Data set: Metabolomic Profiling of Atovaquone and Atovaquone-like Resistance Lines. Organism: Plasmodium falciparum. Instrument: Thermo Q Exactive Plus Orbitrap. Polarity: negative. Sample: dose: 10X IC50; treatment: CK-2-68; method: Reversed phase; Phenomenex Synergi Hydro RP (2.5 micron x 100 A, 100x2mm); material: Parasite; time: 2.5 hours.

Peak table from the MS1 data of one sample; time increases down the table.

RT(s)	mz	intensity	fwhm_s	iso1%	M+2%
550	154.087	1.2e5	35	-	-
550	197.043	1.1e5	10	-	-
550	245.034	1.0e5	29	-	-
550	316.979	1.0e5	29	-	-
550	128.950	1.0e5	30	-	-
550	284.990	1.7e5	28	-	-
550	256.996	9.3e4	28	-	-
551	162.077	2.7e5	230	-	-
552	160.935	5.0e5	25	-	-
552	219.143	4.9e5	49	-	-
552	189.008	1.9e5	31	-	-
552	173.045	1.4e5	9	-	-
552	190.994	1.2e5	12	-	-
552	145.050	1.1e5	30	-	-
552	118.927	1.1e5	18	-	-
552	199.022	1.0e5	11	-	-
552	184.986	9.1e4	16	-	-
553	154.996	3.4e5	10	12	-
553	251.015	2.8e5	12	10	-
553	146.964	1.5e5	12	-	-
554	206.968	2.5e5	11	-	-
555	197.007	6.1e5	6	6	-
555	213.038	5.6e5	11	7	-
555	144.967	4.2e5	12	-	-
555	171.986	2.8e5	11	-	-
555	244.998	2.4e5	13	-	-
555	229.012	2.1e5	13	-	-
555	267.066	1.8e5	7	12	-
555	246.135	1.4e5	11	-	-
555	327.001	9.8e4	11	-	-
556	262.166	1.1e5	29	-	-
557	222.098	9.2e4	156	-	-
559	760.079	1.6e5	17	24	-
559	317.101	1.2e5	7	-	-
561	698.079	1.2e5	15	-	-
561	711.090	9.0e4	13	48	-
562	744.106	2.0e5	19	32	7
563	540.031	2.2e5	9	15	-
564	601.078	1.6e5	6	44	-
567	119.035	2.6e5	6	-	-
570	178.973	7.1e5	66	3	-
570	171.028	3.8e5	67	5	-
570	116.973	2.8e5	62	-	-
570	143.991	2.7e5	19	-	-
570	113.022	2.6e5	6	-	-
570	161.914	1.1e5	30	-	-
570	157.048	1.0e5	66	-	-
571	134.895	3.4e5	7	-	-
571	174.993	2.4e5	75	-	-
571	160.999	1.9e5	64	-	-
571	469.065	1.6e5	6	12	-
571	364.119	1.4e5	6	14	-
571	154.928	1.3e5	52	-	-
571	222.999	1.3e5	65	-	-
571	188.018	1.2e5	22	-	-
571	118.970	1.1e5	62	-	-
571	136.892	9.6e4	8	-	-
575	204.124	1.9e5	50	-	-
579	320.093	2.2e5	8	13	-
586	161.046	1.0e5	9	-	-
589	144.030	1.8e5	8	-	-
591	200.166	1.9e5	49	-	-
596	245.114	2.1e5	10	12	-
600	148.008	1.9e5	7	-	-
600	229.069	1.0e5	67	-	-
601	313.081	4.1e5	12	8	-
601	373.308	2.9e5	39	-	-
601	213.018	2.9e5	10	6	-
603	145.051	3.9e5	9	6	-
604	205.029	2.3e5	9	8	-
611	405.032	1.0e5	7	15	-
612	334.141	9.2e4	43	-	-
613	272.140	1.1e5	38	-	-
613	260.976	1.1e5	63	-	-
614	451.352	1.1e5	30	25	-
614	298.164	8.9e4	37	-	-
615	310.170	3.4e5	37	-	-
615	297.188	2.2e5	38	-	-
615	306.229	1.9e5	34	-	-
616	372.171	3.6e5	41	-	-
616	340.211	9.1e4	37	20	-
617	378.188	2.3e5	40	18	-
618	276.199	4.2e5	36	15	-
618	275.203	9.5e4	34	-	-
621	274.203	2.7e5	35	-	-
621	429.370	1.4e5	29	-	-
621	267.096	2.1e5	9	12	-
621	282.169	1.5e5	41	-	-
624	133.051	1.0e5	12	-	-
625	181.010	2.5e5	63	-	-
625	209.005	2.0e5	64	-	-
626	305.023	2.6e5	61	-	-
626	170.082	1.2e5	142	-	-
627	117.929	4.1e5	75	-	-
627	114.934	1.6e5	75	-	-
627	384.033	2.2e5	6	13	-
627	267.046	1.6e5	65	9	-
628	369.022	6.1e5	6	12	-
628	710.099	1.9e5	4	23	-
628	445.017	1.6e5	6	11	-
629	695.088	2.8e5	4	20	-
629	445.009	1.2e5	5	-	-
629	256.996	1.4e5	67	-	-
629	348.038	1.3e5	5	-	-
630	189.008	2.2e5	76	-	-
631	171.066	2.3e5	2	-	-
631	184.062	9.8e4	6	-	-
631	289.214	3.3e5	25	14	-
631	150.056	1.1e5	23	-	-
631	265.169	1.0e5	33	-	-
632	199.059	2.9e5	6	-	-
632	129.056	2.6e5	7	-	-
632	259.130	4.4e5	5	13	-
632	665.106	1.6e5	4	18	-
632	415.035	1.3e5	5	-	-
633	171.066	5.3e5	5	10	-
633	210.150	5.2e5	5	12	-
633	199.002	3.9e5	5	-	-
633	229.012	2.5e5	5	-	-
633	127.040	2.5e5	5	-	-
633	505.167	2.4e5	6	19	-
633	230.022	2.4e5	5	-	-
633	513.211	2.1e5	5	26	-
633	341.318	1.9e5	5	22	-
633	285.255	1.7e5	5	15	-
633	801.251	1.6e5	4	33	-
634	540.206	5.6e5	5	20	-
634	237.092	4.3e5	6	9	-
634	145.051	3.9e5	6	6	-
634	206.119	3.6e5	5	14	-
634	635.124	3.1e5	4	18	-
634	343.042	3.0e5	5	8	-
634	136.077	1.8e5	5	-	-
634	579.104	1.2e5	4	-	-
634	341.026	1.2e5	5	-	-
634	360.964	1.0e5	4	-	-
634	342.229	1.0e5	5	-	-
634	359.292	9.9e4	5	-	-
634	162.931	9.6e4	21	-	-
634	657.106	9.4e4	5	-	-
634	166.975	9.4e4	5	-	-
634	384.149	2.0e5	7	12	-
634	354.138	1.2e5	8	-	-
634	230.870	1.0e5	13	-	-
635	415.027	3.6e5	6	10	-
635	132.924	2.3e5	35	-	-
635	131.944	2.2e5	34	-	-
635	275.045	1.8e5	8	-	-
635	128.950	1.1e5	35	-	-
635	118.927	1.1e5	67	-	-
635	419.028	9.8e4	5	-	-
635	113.926	9.5e4	34	-	-
635	237.020	9.4e4	5	-	-
635	485.135	1.3e5	8	18	-
635	161.936	1.2e5	56	-	-
635	189.980	9.0e4	9	-	-
636	159.939	3.0e5	58	-	-
636	158.939	1.7e5	17	-	-
637	261.030	5.2e5	10	10	-
637	284.991	4.1e5	14	8	-
637	201.026	3.6e5	14	7	13
637	220.960	1.9e5	12	-	-
637	247.014	1.6e5	10	-	-
637	456.996	1.5e5	9	16	-
637	231.019	9.6e4	11	-	-
637	316.979	3.7e5	14	9	40
637	220.996	3.3e5	13	7	-
637	192.959	2.3e5	13	-	-
637	343.033	1.5e5	10	12	-
637	204.943	1.4e5	38	-	-
637	360.977	1.2e5	9	-	-
638	381.010	3.4e5	15	-	-
638	254.959	2.1e5	14	-	-
638	392.966	1.8e5	7	-	-
638	238.969	1.6e5	12	-	-
638	188.972	1.1e5	11	-	-
638	302.964	9.9e4	13	-	-
640	372.171	5.3e5	14	-	-
640	390.144	1.3e5	14	16	40
640	232.976	1.0e5	40	-	-
642	454.174	1.2e5	12	27	-
645	423.153	2.4e5	6	22	-
649	352.065	2.0e5	7	13	-
650	350.103	1.1e5	7	12	-
650	646.108	9.8e4	6	24	-
650	354.190	9.6e4	7	-	-
651	216.945	8.9e4	6	-	-
651	257.028	4.7e5	5	8	-
651	214.988	3.8e5	7	6	-
651	221.004	3.1e5	7	7	-
651	185.007	1.8e5	7	-	-
651	243.049	1.6e5	7	10	-
651	296.991	1.5e5	7	-	-
651	174.978	1.4e5	7	-	-
651	275.009	1.2e5	7	-	-
651	139.001	1.2e5	7	-	-
652	332.147	2.9e5	7	15	-
653	431.251	1.0e5	7	18	-
657	348.088	1.1e5	7	-	-
660	195.033	4.2e5	7	7	4
